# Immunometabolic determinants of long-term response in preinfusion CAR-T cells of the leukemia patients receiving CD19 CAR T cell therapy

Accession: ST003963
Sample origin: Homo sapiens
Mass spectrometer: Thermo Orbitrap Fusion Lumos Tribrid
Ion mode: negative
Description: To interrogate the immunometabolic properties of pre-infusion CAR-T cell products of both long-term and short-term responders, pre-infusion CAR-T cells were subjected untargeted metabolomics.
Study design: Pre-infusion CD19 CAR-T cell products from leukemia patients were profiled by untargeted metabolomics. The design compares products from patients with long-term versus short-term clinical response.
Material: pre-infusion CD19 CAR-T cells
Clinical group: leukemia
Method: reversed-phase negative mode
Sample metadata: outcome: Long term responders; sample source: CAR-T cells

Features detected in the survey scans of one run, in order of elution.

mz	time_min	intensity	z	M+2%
206.9720	0.82	2.9e5	-	-
132.9236	0.82	2.4e5	-	-
114.9342	0.82	2.4e5	-	-
343.8936	0.82	2.2e5	-	-
457.8742	0.82	1.9e5	1	26
134.8947	0.82	1.8e5	-	-
146.9613	0.82	1.6e5	-	-
148.9499	0.82	1.5e5	-	-
184.9035	0.82	1.3e5	-	-
102.9888	0.82	1.3e5	-	-
262.9300	0.82	1.2e5	-	-
131.9845	0.82	1.2e5	-	-
340.9464	0.82	1.1e5	1	-
356.9242	0.82	1.1e5	-	-
470.9045	0.82	1.0e5	1	-
119.9076	0.82	1.0e5	-	-
175.9688	0.82	1.0e5	-	-
473.8512	0.82	9.5e4	-	-
303.9129	0.82	8.7e4	-	-
116.9215	0.82	8.6e4	-	-
291.8836	0.82	8.3e4	-	-
273.9108	0.82	7.6e4	-	-
150.9471	0.82	7.5e4	-	-
571.8542	0.82	6.5e4	1	-
345.8907	0.82	5.8e4	-	-
164.9275	0.82	5.3e4	-	-
116.9337	0.82	5.3e4	-	-
366.8709	0.82	4.4e4	-	-
534.8215	0.82	4.4e4	-	-
408.9339	0.83	2.6e5	-	-
329.8384	0.83	7.7e4	-	-
298.8964	0.83	5.5e4	-	-
252.8907	0.83	5.5e4	-	-
242.9435	0.84	2.3e5	-	-
479.8684	0.84	9.3e4	-	-
258.9159	0.84	9.2e4	-	-
575.8642	0.85	3.3e5	-	-
546.8365	0.85	2.9e5	-	-
396.8919	0.85	2.9e5	-	-
650.8685	0.85	2.8e5	-	-
711.8383	0.85	2.6e5	-	-
501.8638	0.85	2.6e5	-	-
274.8856	0.85	2.5e5	-	-
433.8758	0.85	2.5e5	-	-
184.9165	0.85	2.1e5	-	-
462.8791	0.85	2.1e5	-	-
326.9037	0.85	1.9e5	-	-
598.8545	0.85	1.9e5	-	-
569.8510	0.85	1.8e5	-	-
200.9670	0.85	1.6e5	-	-
464.8793	0.85	1.4e5	-	-
297.9007	0.85	1.4e5	-	-
328.9043	0.85	1.3e5	-	-
320.8911	0.85	1.2e5	-	-
600.8551	0.85	1.2e5	-	-
532.8675	0.85	1.2e5	-	-
500.9151	0.85	9.6e4	-	-
398.8874	0.85	9.4e4	-	-
129.9759	0.85	7.1e4	-	-
102.9570	0.85	5.7e4	-	-
643.8520	0.86	3.1e5	-	-
614.8237	0.86	2.1e5	-	-
779.8246	0.86	1.7e5	-	-
530.8664	0.86	1.6e5	-	-
747.8705	0.86	1.3e5	-	-
886.7746	0.86	1.1e5	-	-
721.8651	0.86	1.0e5	-	-
737.8362	0.86	9.0e4	-	-
832.8360	0.86	6.5e4	-	-
333.9384	0.86	5.6e4	-	-
781.8638	0.87	1.5e5	-	-
797.8393	0.87	7.8e4	-	-
669.8496	0.88	7.4e4	-	-
854.3314	0.89	1.0e5	-	-
839.8182	0.89	8.5e4	-	-
1223.7840	0.90	3.2e5	-	-
809.3390	0.90	3.2e5	-	-
956.8251	0.90	3.2e5	-	-
1318.7431	0.90	3.2e5	-	-
1087.8094	0.90	3.1e5	-	-
1178.4596	0.90	3.1e5	-	-
1297.4323	0.90	3.0e5	-	-
1149.7780	0.90	2.9e5	-	-
892.7968	0.90	2.7e5	-	-
1291.4369	0.90	2.6e5	-	-
741.3511	0.90	2.6e5	-	-
1379.2474	0.90	2.6e5	-	-
1184.1196	0.90	2.5e5	-	-
1229.4398	0.90	2.4e5	-	-
1410.0791	0.90	2.4e5	-	-
1070.8052	0.90	2.4e5	-	-
820.3385	0.90	2.3e5	-	-
922.3196	0.90	2.3e5	-	-
181.9771	0.90	2.1e5	-	-
1347.4100	0.90	2.1e5	-	-
888.3265	0.90	2.1e5	-	-
1285.7501	0.90	2.1e5	-	-
1048.1432	0.90	2.0e5	-	-
1177.7684	0.90	2.0e5	-	-
562.8997	0.90	1.7e5	-	-
